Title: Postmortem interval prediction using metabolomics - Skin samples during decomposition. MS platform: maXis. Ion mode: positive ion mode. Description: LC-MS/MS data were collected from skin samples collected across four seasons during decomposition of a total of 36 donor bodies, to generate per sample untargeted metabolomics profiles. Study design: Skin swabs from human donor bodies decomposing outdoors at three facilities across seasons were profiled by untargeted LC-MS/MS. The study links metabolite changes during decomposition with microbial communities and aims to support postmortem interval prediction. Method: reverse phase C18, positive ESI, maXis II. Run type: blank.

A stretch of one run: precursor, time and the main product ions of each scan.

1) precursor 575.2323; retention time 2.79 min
m/e = 233.072 261.098 293.212 301.125 337.025 337.105 338.101 365.139 366.149 541.216
Intensity = 17.6 11.8 11.0 12.0 20.9 77.1 12.5 100.0 22.4 10.1

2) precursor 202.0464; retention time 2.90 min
m/e = 184.122 202.048
Intensity = 12.6 100.0

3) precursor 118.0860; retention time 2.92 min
m/e = 76.930 118.086
Intensity = 16.6 100.0

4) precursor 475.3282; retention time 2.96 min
m/e = 224.909 339.112 353.109 359.009 399.083 411.410 470.038 475.328
Intensity = 4.9 7.2 4.4 1.6 8.6 1.6 3.3 100.0

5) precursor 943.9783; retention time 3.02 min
m/e = 184.991 239.096 365.136 394.157 424.481 469.130 537.110 553.217 566.959 906.405
Intensity = 96.1 60.5 72.4 67.1 65.8 67.1 100.0 65.8 67.1 76.3

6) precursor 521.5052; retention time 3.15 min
m/e = 247.906 250.891 321.199 337.105 363.093 451.515 454.921 483.250 498.528 519.220
Intensity = 24.0 25.2 26.5 100.0 35.7 39.5 34.9 29.4 24.4 29.4

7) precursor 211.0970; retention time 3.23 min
m/e = 105.034 125.055 143.997 149.023 149.063 150.073 166.095 193.165 201.084 211.094
Intensity = 64.0 29.2 20.6 21.5 100.0 30.9 25.3 19.7 26.2 70.0

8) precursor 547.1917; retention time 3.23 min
m/e = 181.086 219.081 233.079 236.953 337.103 338.107 339.105 367.885 407.092 481.263
Intensity = 3.1 3.3 11.5 3.3 100.0 20.6 2.5 3.4 2.9 3.3

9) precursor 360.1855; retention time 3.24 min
m/e = 105.011 105.030 127.151 163.075 164.061 197.004 215.136 223.977 299.059 339.219
Intensity = 12.4 12.4 13.4 100.0 13.2 10.8 11.8 17.5 14.8 18.8

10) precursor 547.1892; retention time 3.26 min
m/e = 116.964 233.041 233.077 304.025 337.107 338.043 338.107 339.117 489.243 506.251
Intensity = 4.5 3.8 17.2 3.5 100.0 4.5 26.5 5.4 3.1 4.0

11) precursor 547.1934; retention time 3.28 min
m/e = 95.008 150.922 182.951 233.075 265.152 337.037 337.101 338.108 365.136 526.979
Intensity = 5.1 3.0 3.3 21.6 4.1 5.4 100.0 17.9 5.6 5.7

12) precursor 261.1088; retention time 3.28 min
m/e = 105.017 261.110
Intensity = 17.7 100.0

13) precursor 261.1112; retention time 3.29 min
m/e = 194.938 197.020 217.080 220.046 245.123 259.059 261.114
Intensity = 11.5 11.2 9.1 9.3 6.1 9.5 100.0

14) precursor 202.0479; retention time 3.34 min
m/e = 85.087 105.037 122.039 126.046 167.114 183.101 184.138 198.941 202.045
Intensity = 18.0 23.0 17.6 25.0 26.2 7.4 27.0 15.2 100.0

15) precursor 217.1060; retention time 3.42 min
m/e = 100.971 105.032 157.089 178.996 180.230 195.072 197.002 215.006
Intensity = 17.6 100.0 16.0 17.6 6.9 30.2 30.2 20.2

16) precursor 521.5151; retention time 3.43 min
m/e = 175.987 208.082 337.128 363.930 371.072 442.534 451.946 453.891 454.952 492.001
Intensity = 65.8 62.0 65.8 75.9 88.6 77.2 100.0 88.6 70.9 81.0

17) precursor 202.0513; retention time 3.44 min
m/e = 81.069 119.084 153.036 177.947 197.134 199.057 202.051
Intensity = 17.0 18.9 9.3 25.1 17.7 8.1 100.0

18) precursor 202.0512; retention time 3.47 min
m/e = 91.052 141.083 202.051
Intensity = 15.3 18.8 100.0

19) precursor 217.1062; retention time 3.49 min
m/e = 104.995 105.029 160.991 197.009 215.022 217.105
Intensity = 20.8 21.5 9.5 8.1 20.8 100.0

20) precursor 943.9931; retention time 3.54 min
m/e = 227.111 285.883 337.084 380.989 480.451 609.466 629.116 663.341 818.750 943.979
Intensity = 6.5 8.2 7.8 7.0 7.1 7.7 10.1 7.5 6.5 100.0

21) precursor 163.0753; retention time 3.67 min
m/e = 105.035 106.039 163.077
Intensity = 31.2 25.9 100.0

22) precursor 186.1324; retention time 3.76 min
m/e = 127.083 145.101 146.085 163.086 163.115 164.093 167.109 175.010 181.130 186.130
Intensity = 15.3 12.3 15.0 13.0 100.0 20.4 13.3 19.5 33.5 67.7

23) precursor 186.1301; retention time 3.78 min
m/e = 95.012 121.067 145.100 163.091 163.115 167.105 175.009 181.080 181.128 186.132
Intensity = 17.6 14.3 21.8 17.6 83.4 14.3 21.8 13.0 73.9 100.0

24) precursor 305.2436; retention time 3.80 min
m/e = 107.066 166.048 182.032 193.998 199.038 215.028 261.032 277.188 281.043
Intensity = 79.7 28.1 76.6 78.1 31.2 76.6 100.0 48.4 71.9

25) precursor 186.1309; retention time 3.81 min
m/e = 127.095 141.086 145.100 163.099 163.116 164.122 165.110 170.070 181.013 181.124
Intensity = 40.2 33.6 55.1 59.8 100.0 50.5 34.6 57.9 30.8 72.9

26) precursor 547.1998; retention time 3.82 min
m/e = 175.983 233.069 235.044 283.090 337.103 338.065 338.110 339.117 515.894 538.471
Intensity = 4.2 13.1 4.8 4.4 100.0 7.1 35.9 5.0 5.4 4.3

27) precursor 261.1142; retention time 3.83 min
m/e = 104.931 105.018 165.168 221.062 243.203 247.935 257.039 257.984
Intensity = 39.7 50.8 66.7 85.7 100.0 81.0 28.6 73.0

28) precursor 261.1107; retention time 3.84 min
m/e = 205.079 222.156 239.018 249.046 259.072
Intensity = 74.3 71.4 100.0 44.3 78.6

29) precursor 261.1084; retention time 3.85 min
m/e = 165.124 214.935 215.032
Intensity = 83.6 100.0 94.6

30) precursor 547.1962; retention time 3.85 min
m/e = 149.065 233.075 235.130 307.190 336.968 337.104 337.988 338.038 338.108 339.207
Intensity = 4.5 14.9 5.2 4.0 3.7 100.0 4.5 3.6 32.5 3.8

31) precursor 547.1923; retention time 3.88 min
m/e = 115.958 198.130 233.069 235.142 247.931 307.180 337.104 337.963 338.105 344.187
Intensity = 7.2 3.0 24.6 5.1 4.2 3.6 100.0 3.3 25.3 3.0

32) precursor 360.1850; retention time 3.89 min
m/e = 90.002 105.033 163.037 163.077 164.076 242.922 248.091 317.205 339.223 343.145
Intensity = 5.5 15.2 8.9 100.0 9.4 4.5 5.3 5.5 10.4 4.9

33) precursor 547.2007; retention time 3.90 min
m/e = 233.070 234.037 245.008 285.109 322.196 336.959 337.025 337.101 338.109 339.120
Intensity = 12.2 3.9 3.5 3.4 3.7 3.7 4.5 100.0 15.9 6.2

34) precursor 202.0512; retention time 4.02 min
m/e = 185.117 202.049
Intensity = 16.0 100.0

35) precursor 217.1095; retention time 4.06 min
m/e = 105.031 106.032 160.969 160.994 175.149 197.010 205.018 214.984 215.018
Intensity = 100.0 18.2 13.0 66.8 20.2 34.4 15.8 25.3 55.7

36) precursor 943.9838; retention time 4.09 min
m/e = 371.874 421.929 515.261 523.233 527.015 535.910 542.117 553.173 597.335 941.014
Intensity = 53.0 74.2 56.0 48.5 83.3 65.2 40.9 100.0 54.5 75.7

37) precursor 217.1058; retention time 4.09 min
m/e = 80.949 105.020 105.037 106.036 179.987 197.013 204.046 215.024 217.104
Intensity = 19.3 17.9 100.0 12.2 17.2 28.1 18.2 56.4 67.6

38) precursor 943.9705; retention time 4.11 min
m/e = 278.196 337.107 446.971 555.181 604.200 629.004 663.356 666.162 774.783 784.284
Intensity = 39.7 100.0 24.0 28.1 38.8 54.5 34.7 43.8 27.3 35.5

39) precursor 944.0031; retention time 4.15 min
m/e = 282.999 337.099 338.108 409.085 449.106 517.156 562.232 629.114 634.232 905.540
Intensity = 100.0 61.0 67.8 89.9 61.0 78.0 66.1 57.6 66.1 57.6

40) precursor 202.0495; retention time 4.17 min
m/e = 84.092 175.987 202.047
Intensity = 14.1 11.2 100.0

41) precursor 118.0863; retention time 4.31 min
m/e = 91.058 118.084
Intensity = 17.0 100.0

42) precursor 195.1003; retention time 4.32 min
m/e = 148.076 191.032
Intensity = 100.0 47.7

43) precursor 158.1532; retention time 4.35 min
m/e = 90.973 124.994 158.152
Intensity = 15.4 11.1 100.0

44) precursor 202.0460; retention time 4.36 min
m/e = 108.048 137.101 184.107
Intensity = 60.4 41.5 100.0

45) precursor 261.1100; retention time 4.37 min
m/e = 185.155 188.117 219.921 220.148 259.198
Intensity = 30.6 100.0 70.9 95.1 33.9

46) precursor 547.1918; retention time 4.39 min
m/e = 166.935 233.075 237.085 305.067 337.034 337.104 338.103 427.109 479.957 526.017
Intensity = 2.9 17.6 4.3 3.3 9.2 100.0 18.4 3.0 3.0 2.9

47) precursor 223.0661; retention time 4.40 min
m/e = 164.989 171.032 191.127 198.952 207.037 215.005 223.064
Intensity = 13.5 12.4 13.3 12.4 18.1 10.9 100.0

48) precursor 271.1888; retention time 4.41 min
m/e = 244.043 269.165 271.188
Intensity = 5.5 4.2 100.0

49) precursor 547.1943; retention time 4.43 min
m/e = 151.967 201.040 233.074 267.075 337.039 337.064 337.107 338.112 339.110 351.017
Intensity = 4.9 7.8 10.1 4.0 14.2 28.9 100.0 26.4 12.5 5.5

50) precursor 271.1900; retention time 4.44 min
m/e = 135.124 173.061 179.147 185.051 203.064 234.198
Intensity = 62.2 44.6 87.8 45.9 59.5 100.0

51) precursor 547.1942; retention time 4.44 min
m/e = 259.064 308.188 311.205 334.032 336.957 337.006 337.050 337.102 338.092 483.134
Intensity = 6.2 3.4 4.2 5.4 3.8 5.8 15.6 100.0 12.9 3.8

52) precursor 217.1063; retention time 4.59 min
m/e = 81.074 105.033 154.990 158.152 160.967 173.998 195.053 197.002 215.009 217.106
Intensity = 38.2 100.0 19.6 32.7 25.6 32.2 13.1 42.2 29.6 72.4

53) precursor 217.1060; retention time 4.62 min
m/e = 100.076 105.035 106.040 107.030 111.077 160.981 161.061 197.012 215.029 217.102
Intensity = 37.7 100.0 37.2 23.1 32.2 28.1 38.2 36.7 49.8 28.1

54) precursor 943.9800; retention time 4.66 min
m/e = 232.045 337.105 368.428 487.132 599.402 631.185 657.972 768.359 881.978 899.243
Intensity = 100.0 63.3 63.3 63.3 81.7 68.3 65.0 65.0 61.7 61.7

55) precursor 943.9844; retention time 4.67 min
m/e = 337.083 339.223 373.031 415.880 524.972 543.944 633.238 749.996 819.331 943.979
Intensity = 13.9 8.9 9.3 10.6 7.4 7.1 8.7 7.4 11.9 100.0

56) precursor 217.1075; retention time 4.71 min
m/e = 105.033 106.029 106.865 160.993 195.050 197.016 214.982 217.109
Intensity = 100.0 28.4 5.5 15.7 32.2 41.9 21.6 59.3

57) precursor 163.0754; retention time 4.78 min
m/e = 105.032 163.078
Intensity = 32.0 100.0

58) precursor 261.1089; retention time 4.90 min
m/e = 228.008 244.071
Intensity = 100.0 70.0

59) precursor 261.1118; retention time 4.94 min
m/e = 105.030 180.950 194.942 203.060 241.049 242.982
Intensity = 100.0 74.0 49.3 71.0 27.5 72.5

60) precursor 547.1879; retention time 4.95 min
m/e = 193.003 233.072 285.036 336.965 337.106 338.062 338.101 339.125 365.135 526.522
Intensity = 6.0 12.8 5.7 10.2 100.0 10.0 40.4 7.6 6.8 5.7
